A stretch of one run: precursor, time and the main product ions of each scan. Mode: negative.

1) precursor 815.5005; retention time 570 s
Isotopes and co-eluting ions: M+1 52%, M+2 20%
126.906/18
813.479/24
813.507/15
815.506/100

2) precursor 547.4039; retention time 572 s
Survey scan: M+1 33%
175.061/12
213.186/100
214.190/12
227.201/15
311.295/7
333.213/40
334.209/6
547.402/68

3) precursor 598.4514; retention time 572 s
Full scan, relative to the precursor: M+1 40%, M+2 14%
126.905/3
269.249/100
270.254/17
446.505/4
533.353/9
534.359/5
596.437/10
598.451/52

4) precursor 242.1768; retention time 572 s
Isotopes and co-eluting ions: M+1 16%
181.160/59
182.162/23
225.150/100
242.178/74

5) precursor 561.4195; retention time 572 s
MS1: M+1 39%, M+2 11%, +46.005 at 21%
225.185/86
226.189/31
227.198/38
239.203/56
241.219/28
255.230/24
319.197/57
333.211/100
334.215/56
501.418/25
559.369/20
559.400/42
561.422/62

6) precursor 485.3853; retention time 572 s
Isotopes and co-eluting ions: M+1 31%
155.104/55
439.185/100

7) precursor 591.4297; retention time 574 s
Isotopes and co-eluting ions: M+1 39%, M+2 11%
161.101/7
241.221/18
242.220/7
255.197/7
257.212/92
258.216/12
333.210/6
349.203/37
350.201/6
350.225/3
467.227/3
533.352/6
534.348/4
591.430/100

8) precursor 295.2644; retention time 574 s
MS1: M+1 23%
240.910/5
295.265/100

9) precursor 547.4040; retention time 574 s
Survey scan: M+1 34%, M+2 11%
175.060/7
213.186/99
214.191/16
226.189/11
227.202/100
228.206/8
319.197/29
333.207/9
453.329/9
501.417/12
547.406/81

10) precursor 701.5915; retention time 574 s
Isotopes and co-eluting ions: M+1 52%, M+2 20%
126.906/4
312.291/22
313.293/2
476.283/2
496.281/2
516.294/3
517.292/3
540.280/3
641.512/2
641.573/100
642.577/45
642.911/2
643.572/12

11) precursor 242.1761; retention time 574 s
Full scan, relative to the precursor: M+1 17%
112.985/100
225.149/46

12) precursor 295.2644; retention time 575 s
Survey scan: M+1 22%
295.264/100

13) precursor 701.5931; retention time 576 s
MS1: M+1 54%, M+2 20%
305.004/3
312.290/22
313.293/8
456.269/2
476.276/7
496.281/2
516.291/5
540.276/2
641.573/100
642.540/2
642.576/52
643.578/11

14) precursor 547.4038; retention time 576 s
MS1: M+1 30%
121.028/14
172.842/14
199.114/17
213.186/100
214.190/14
225.187/21
227.203/96
228.204/26
319.193/21
329.286/16
547.405/82

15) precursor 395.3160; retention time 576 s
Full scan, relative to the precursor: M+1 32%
100.012/100

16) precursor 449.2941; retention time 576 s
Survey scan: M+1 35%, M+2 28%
121.030/9
223.996/9
347.296/9
363.186/100
364.185/38
405.293/9
405.380/10
433.265/68
434.268/25

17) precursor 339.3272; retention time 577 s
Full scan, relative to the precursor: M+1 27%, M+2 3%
339.191/7
339.328/100

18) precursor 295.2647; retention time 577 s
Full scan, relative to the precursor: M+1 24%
222.158/7
295.264/100

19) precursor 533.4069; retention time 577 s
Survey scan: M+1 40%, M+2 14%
126.906/6
473.385/100
474.387/28
475.376/4
475.390/5

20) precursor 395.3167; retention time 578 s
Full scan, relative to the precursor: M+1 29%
117.020/100
199.172/55

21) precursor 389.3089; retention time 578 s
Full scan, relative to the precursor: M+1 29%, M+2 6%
203.034/58
329.291/100
330.291/83

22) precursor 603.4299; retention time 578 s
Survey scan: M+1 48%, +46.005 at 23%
126.905/77
126.921/14
221.155/10
239.193/11
239.203/13
253.218/14
269.249/18
295.268/13
349.200/23
360.224/16
363.213/12
525.219/10
601.470/27
603.432/100

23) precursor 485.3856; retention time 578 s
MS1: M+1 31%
430.342/100

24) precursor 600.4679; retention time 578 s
124.924/7
126.905/30
126.922/5
222.154/4
224.998/6
255.236/5
269.249/100
270.251/11
535.354/9
598.449/10
600.466/42

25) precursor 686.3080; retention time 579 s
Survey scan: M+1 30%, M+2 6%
126.906/6
221.159/5
311.876/5
312.294/21
355.323/6
539.826/5
540.270/4
641.574/100
642.579/21

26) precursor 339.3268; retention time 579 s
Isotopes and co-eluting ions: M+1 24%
295.261/5
339.327/100

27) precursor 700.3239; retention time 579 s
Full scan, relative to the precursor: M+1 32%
264.989/3
284.997/3
305.006/3
312.291/46
313.296/13
395.318/2
405.038/3
456.269/5
476.277/13
496.283/9
516.287/5
517.292/2
641.573/100
642.575/34

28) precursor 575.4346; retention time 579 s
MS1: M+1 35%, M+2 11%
111.945/5
227.204/14
239.202/81
240.204/30
241.218/35
242.221/5
243.198/10
269.246/7
282.207/5
321.175/9
322.176/5
333.212/77
334.213/20
335.210/11
573.419/32
575.434/100

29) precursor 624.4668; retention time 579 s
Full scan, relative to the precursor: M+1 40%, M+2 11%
295.264/69
296.271/5
310.242/7
624.467/100

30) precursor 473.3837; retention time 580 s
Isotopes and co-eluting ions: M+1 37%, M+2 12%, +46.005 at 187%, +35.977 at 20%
221.192/15
473.385/100

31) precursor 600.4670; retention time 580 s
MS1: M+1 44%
124.925/7
126.905/26
202.121/5
269.209/7
269.249/100
270.252/22
295.264/13
534.358/15
535.344/13
598.448/5
600.469/92

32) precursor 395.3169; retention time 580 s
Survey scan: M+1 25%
295.266/100

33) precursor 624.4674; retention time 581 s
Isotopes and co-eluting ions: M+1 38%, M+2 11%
169.160/1
295.264/23
296.267/3
297.147/1
554.761/1
624.467/100

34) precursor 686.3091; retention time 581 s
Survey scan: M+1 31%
113.025/5
126.905/9
312.291/15
357.285/5
456.273/5
476.276/4
496.280/8
641.574/100
641.614/5
642.575/26

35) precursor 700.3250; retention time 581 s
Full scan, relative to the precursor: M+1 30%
312.291/58
313.294/9
456.266/4
457.275/2
476.274/8
477.280/2
496.286/7
516.289/8
540.269/4
641.573/100
642.575/28
643.576/3

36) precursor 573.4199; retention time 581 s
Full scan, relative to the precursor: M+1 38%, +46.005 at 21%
227.200/6
239.202/100
240.206/12
241.216/6
333.211/25
334.212/4
509.264/8
510.263/4
573.419/52

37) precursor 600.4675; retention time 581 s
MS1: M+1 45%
126.905/39
269.248/55
270.251/20
295.268/7
534.358/10
535.344/14
600.467/100

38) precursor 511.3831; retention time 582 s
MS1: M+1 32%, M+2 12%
201.115/13
214.034/19
493.235/12
511.382/100

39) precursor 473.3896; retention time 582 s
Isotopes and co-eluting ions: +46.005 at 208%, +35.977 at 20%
219.088/100

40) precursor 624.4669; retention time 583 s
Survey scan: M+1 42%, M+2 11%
295.265/23
296.264/3
533.349/2
534.523/2
564.534/1
624.468/100

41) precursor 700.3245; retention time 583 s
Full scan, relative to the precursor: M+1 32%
312.292/54
313.295/8
369.302/2
456.270/4
476.277/11
477.280/3
496.280/7
516.288/5
641.574/100
642.576/30

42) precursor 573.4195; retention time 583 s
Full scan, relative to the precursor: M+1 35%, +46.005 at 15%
239.202/100
240.209/8
241.219/8
333.211/31
573.420/42

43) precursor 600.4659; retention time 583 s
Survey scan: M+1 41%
126.905/44
253.219/7
265.014/6
269.248/100
270.252/23
271.229/8
429.134/7
480.787/7
534.345/8
535.362/8
600.468/99

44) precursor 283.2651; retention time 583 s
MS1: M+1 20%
282.251/18
283.265/100

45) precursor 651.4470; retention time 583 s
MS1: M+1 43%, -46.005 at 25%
101.026/26
126.906/100
161.046/30
282.284/37
295.263/34
591.434/57
592.422/33

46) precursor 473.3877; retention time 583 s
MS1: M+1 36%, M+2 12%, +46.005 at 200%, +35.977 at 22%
219.087/52
473.384/100

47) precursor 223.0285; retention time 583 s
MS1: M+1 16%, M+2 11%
223.032/100

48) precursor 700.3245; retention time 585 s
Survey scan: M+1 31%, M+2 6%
264.991/2
305.008/3
312.291/46
313.294/5
369.300/4
456.273/5
476.275/13
477.281/2
496.280/6
497.280/2
516.289/9
517.290/3
540.271/2
641.573/100
642.577/32

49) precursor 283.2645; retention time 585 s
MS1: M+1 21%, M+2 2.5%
155.846/8
283.263/100

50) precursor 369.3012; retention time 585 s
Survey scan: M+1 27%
369.331/100
369.337/94

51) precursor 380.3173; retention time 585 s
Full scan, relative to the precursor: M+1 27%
126.907/27
283.268/24
380.318/100

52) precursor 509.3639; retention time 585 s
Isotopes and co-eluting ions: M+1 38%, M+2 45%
363.183/100

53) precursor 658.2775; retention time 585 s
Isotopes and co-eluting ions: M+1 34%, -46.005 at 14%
126.903/50
182.089/52
283.262/63
312.291/100
313.293/51
540.145/64
656.476/94

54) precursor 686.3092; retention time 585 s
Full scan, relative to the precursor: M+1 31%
126.906/21
221.153/5
312.291/21
313.298/4
354.311/4
476.277/4
496.275/6
641.574/100
642.577/39

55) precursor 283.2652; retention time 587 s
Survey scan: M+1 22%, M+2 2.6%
208.096/9
283.264/100

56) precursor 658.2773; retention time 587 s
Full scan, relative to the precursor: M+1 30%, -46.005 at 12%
126.905/96
312.290/100
313.284/64
656.457/48
656.488/63

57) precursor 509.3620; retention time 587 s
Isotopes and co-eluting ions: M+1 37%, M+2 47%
169.012/100
255.232/96

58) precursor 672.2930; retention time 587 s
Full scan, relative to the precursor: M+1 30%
126.906/17
282.280/16
284.259/100
285.263/16
315.251/16
339.326/29
428.239/17
448.224/16
448.242/17
468.251/15
534.354/16

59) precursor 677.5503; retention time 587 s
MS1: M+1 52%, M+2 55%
126.904/100

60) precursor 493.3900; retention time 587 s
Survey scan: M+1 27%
138.058/16
363.188/100
433.265/85
435.293/20
454.385/15
457.368/23

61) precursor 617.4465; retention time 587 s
126.903/18
253.219/12
283.267/14
363.186/100
364.184/40
374.235/19
531.375/87
532.376/55
533.369/12
601.455/90
602.455/48
603.452/28
615.454/12
615.481/13
617.456/75

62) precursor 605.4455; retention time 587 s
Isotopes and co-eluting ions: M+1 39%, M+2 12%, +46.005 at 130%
126.905/42
257.212/19
363.218/12
605.449/100

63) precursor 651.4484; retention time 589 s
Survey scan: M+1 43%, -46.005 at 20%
101.024/43
126.905/100
161.047/54
172.911/19
591.415/39
591.433/35
592.428/19
651.455/30

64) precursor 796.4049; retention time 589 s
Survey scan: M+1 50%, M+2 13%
251.201/17
253.214/14
261.152/13
265.185/14
269.212/25
668.480/17
737.471/18
794.516/39
796.405/100

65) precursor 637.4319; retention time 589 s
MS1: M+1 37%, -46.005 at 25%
126.904/100
159.029/21
267.189/20
307.262/22

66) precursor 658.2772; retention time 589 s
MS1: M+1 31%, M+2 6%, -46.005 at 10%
126.905/82
216.830/51
284.262/100
596.498/57

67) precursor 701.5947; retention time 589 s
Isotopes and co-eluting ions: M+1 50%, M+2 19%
305.004/2
312.291/38
313.296/9
456.271/4
476.278/4
477.279/2
496.278/3
516.289/5
641.573/100
642.577/48
643.578/12

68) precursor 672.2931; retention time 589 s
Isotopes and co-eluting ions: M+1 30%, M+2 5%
126.906/18
284.257/100
285.259/43
339.328/19
428.241/30
470.253/19
488.262/20

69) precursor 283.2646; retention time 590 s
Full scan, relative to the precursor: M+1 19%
265.256/1
283.265/100

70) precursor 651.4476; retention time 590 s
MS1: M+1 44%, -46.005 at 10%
119.035/12
126.905/100
161.044/38
283.263/31
591.427/26
592.427/28

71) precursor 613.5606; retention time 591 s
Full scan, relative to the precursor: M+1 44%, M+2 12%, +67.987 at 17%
283.265/100
284.268/17

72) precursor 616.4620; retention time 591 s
283.265/100
284.268/97
285.272/11
286.271/3
363.188/7
531.373/11
532.387/3
601.450/6
602.453/5
614.483/7
616.464/19

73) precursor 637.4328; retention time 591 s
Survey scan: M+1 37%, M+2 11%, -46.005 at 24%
126.904/100
161.100/11
283.266/12
283.277/11
306.254/10
308.274/11

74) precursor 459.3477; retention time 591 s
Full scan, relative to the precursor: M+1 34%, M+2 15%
102.057/47
413.346/53
459.350/100

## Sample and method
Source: Asparagopsis taxiformis
Instrument: Bruker timsTOF
Preparation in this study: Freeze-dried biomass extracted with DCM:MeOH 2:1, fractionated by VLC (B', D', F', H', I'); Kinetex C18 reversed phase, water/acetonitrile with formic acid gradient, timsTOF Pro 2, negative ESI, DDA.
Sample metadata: sampling year: 2022; material: gametophyte thalli; time: Spring; temp: 18
Data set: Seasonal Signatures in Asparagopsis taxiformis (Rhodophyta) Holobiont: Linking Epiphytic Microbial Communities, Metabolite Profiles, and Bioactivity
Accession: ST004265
